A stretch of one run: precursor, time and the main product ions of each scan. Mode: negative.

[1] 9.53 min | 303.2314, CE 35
strong (>30%): 78.9574 303.2339
medium (5-30%): 51.5142 51.6639 53.3352 54.8828 102.3667

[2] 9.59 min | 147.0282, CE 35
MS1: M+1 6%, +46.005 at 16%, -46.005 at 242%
strong (>30%): 85.0277 87.0070 103.0387 129.0176 147.0277

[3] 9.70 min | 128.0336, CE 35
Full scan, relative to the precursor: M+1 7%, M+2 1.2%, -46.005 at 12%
strong (>30%): 128.0337
weak (<5%): 79.9557 82.0280 99.0451

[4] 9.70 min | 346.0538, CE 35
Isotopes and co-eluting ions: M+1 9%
strong (>30%): 78.9575 96.9679
medium (5-30%): 134.0457 150.9786
weak (<5%): 123.1627 192.9912 300.8463 323.1811

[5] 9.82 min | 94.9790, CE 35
strong (>30%): 76.9684 94.9790

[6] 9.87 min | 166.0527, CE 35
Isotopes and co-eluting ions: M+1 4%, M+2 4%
strong (>30%): 79.9557 166.0527
weak (<5%): 80.9635

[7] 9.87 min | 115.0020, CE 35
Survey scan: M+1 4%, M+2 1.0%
strong (>30%): 71.0122
medium (5-30%): 69.9373 71.0485 115.0015

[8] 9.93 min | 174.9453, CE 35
strong (>30%): 78.9575
medium (5-30%): 115.0384 136.9375 154.9581 158.9236

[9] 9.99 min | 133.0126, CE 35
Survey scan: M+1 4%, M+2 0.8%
strong (>30%): 71.0123 115.0020 133.0125
medium (5-30%): 72.9916 89.0227

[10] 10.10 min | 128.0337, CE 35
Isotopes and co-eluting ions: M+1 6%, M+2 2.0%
strong (>30%): 128.0336
weak (<5%): 79.9555 82.0280 108.0353 114.0509

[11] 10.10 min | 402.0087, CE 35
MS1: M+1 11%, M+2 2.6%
strong (>30%): 78.9574 158.9237
medium (5-30%): 110.0342 272.9568
weak (<5%): 54.0148 64.0812 96.9678 131.9026 174.9785

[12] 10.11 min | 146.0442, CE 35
strong (>30%): 102.0544 128.0334 146.0440
medium (5-30%): 78.9573

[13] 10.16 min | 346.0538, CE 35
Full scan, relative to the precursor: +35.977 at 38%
strong (>30%): 78.9574
medium (5-30%): 90.0251 96.9677 134.0451

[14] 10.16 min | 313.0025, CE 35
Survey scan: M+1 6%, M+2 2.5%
strong (>30%): 111.0069 120.9755 129.0176 138.9856 155.0140 173.0246 188.9846 232.9918
medium (5-30%): 57.0330 67.0172 83.0120 85.0085 85.0280 99.0070 100.9863 144.9946 178.9811 189.0006 206.9965 251.0023
weak (<5%): 51.8998 113.0029 134.9743

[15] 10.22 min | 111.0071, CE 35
strong (>30%): 68.9942 85.0278
medium (5-30%): 61.0120 72.9916

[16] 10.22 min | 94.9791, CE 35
strong (>30%): 76.9684 94.9790

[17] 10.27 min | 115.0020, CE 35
strong (>30%): 71.0122
medium (5-30%): 71.0487 97.0389 105.0647 115.0017

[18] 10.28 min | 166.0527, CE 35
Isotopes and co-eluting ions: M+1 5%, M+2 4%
strong (>30%): 79.9557 166.0526
weak (<5%): 80.9636

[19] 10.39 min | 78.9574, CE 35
strong (>30%): 78.9574
weak (<5%): 62.9625

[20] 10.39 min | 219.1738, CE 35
strong (>30%): 96.9585 98.9541 219.1740
medium (5-30%): 98.9623 200.9312
weak (<5%): 136.9380 138.9354 174.9356

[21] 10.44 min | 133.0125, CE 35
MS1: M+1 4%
strong (>30%): 71.0122 115.0020 133.0125
medium (5-30%): 72.9916 89.0228

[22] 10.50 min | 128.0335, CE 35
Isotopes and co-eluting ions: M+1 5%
strong (>30%): 128.0336
weak (<5%): 82.0280 100.8632 109.9272

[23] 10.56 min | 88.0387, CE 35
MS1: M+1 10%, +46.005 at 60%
strong (>30%): 88.0387
weak (<5%): 52.9373 53.1152 59.3273 63.9907 70.5771 79.8489

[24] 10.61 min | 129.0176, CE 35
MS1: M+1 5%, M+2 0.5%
strong (>30%): 85.0279
medium (5-30%): 129.0176
weak (<5%): 58.9924 68.9941

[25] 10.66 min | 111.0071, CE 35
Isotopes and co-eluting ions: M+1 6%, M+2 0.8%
strong (>30%): 67.0174 111.0071
weak (<5%): 83.0121

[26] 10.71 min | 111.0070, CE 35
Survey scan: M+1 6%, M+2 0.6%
strong (>30%): 68.9941 71.0121 85.0276
medium (5-30%): 67.0171 98.9227

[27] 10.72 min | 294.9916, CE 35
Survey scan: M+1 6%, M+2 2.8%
strong (>30%): 111.0070
medium (5-30%): 138.9858 154.9971 199.0039 294.9919
weak (<5%): 129.0177 136.9863 155.0139

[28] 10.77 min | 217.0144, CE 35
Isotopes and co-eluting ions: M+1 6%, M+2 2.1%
strong (>30%): 111.0071
medium (5-30%): 129.0177 217.0145
weak (<5%): 85.0278 154.9968

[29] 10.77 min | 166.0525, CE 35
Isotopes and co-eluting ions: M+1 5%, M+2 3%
strong (>30%): 81.9514 89.9793
medium (5-30%): 62.9239 99.9237 125.9626 127.8853 153.0049

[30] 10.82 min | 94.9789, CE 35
strong (>30%): 76.9684 94.9790

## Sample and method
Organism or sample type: Homo sapiens
Acquired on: Thermo Q Exactive Orbitrap
Sample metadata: time: day 3; treatment: IL-2 and IL-15 stimulation; material: primary NK cells from blood
Data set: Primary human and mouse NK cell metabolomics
